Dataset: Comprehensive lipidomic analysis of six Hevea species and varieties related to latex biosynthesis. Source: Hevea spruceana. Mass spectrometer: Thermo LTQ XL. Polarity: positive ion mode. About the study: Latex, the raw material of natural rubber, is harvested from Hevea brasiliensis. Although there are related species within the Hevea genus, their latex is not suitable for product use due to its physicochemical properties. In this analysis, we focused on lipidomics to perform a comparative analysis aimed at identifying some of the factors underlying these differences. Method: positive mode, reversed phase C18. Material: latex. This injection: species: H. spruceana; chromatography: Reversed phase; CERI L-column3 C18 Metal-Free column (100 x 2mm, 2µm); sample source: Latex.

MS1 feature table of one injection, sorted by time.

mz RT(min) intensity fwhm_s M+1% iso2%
762.3 10.14 4.8e3 38 - -
994.4 10.14 3.0e3 32 - -
429.1 10.24 6.3e3 21 - -
415.1 10.24 5.2e3 20 - -
1296.6 10.24 4.3e3 21 - -
497.2 10.29 3.7e3 49 - -
311.3 10.36 3.7e3 32 - -
1303.2 10.36 2.1e3 33 - -
225.0 10.53 2.1e3 36 - -
209.1 10.53 1.7e3 22 - -
481.3 10.61 8.8e3 12 - -
339.3 10.61 6.9e3 9 - -
221.1 10.61 4.0e3 52 - -
533.4 10.61 1.9e3 14 - -
790.4 10.66 4.4e3 79 - -
341.1 10.69 7.0e3 32 - -
519.1 10.69 2.7e3 33 - -
1287.6 10.72 3.3e3 15 - -
621.2 10.73 2.8e3 24 - -
415.1 10.73 2.6e3 11 - -
1181.1 10.76 2.0e3 8 - -
359.0 10.78 4.6e3 53 - -
762.3 10.80 3.6e3 22 - -
503.1 10.82 5.5e3 34 - -
1286.6 10.83 5.5e3 12 - -
745.3 10.83 4.6e3 6 - -
219.2 10.83 3.6e3 22 - -
429.1 10.85 5.1e3 24 - -
341.1 10.87 6.6e3 16 - -
299.1 10.90 6.1e3 96 - -
595.2 10.94 6.3e3 96 - -
256.3 10.94 5.9e3 10 - -
574.5 10.94 4.2e3 18 - -
203.1 10.99 2.1e3 10 - -
311.3 10.99 1.8e3 11 - -
487.3 11.01 4.3e3 79 - -
225.0 11.01 3.0e3 13 - -
371.1 11.03 4.8e3 61 - -
596.2 11.03 2.1e3 6 - -
1129.9 11.04 5.6e3 85 - -
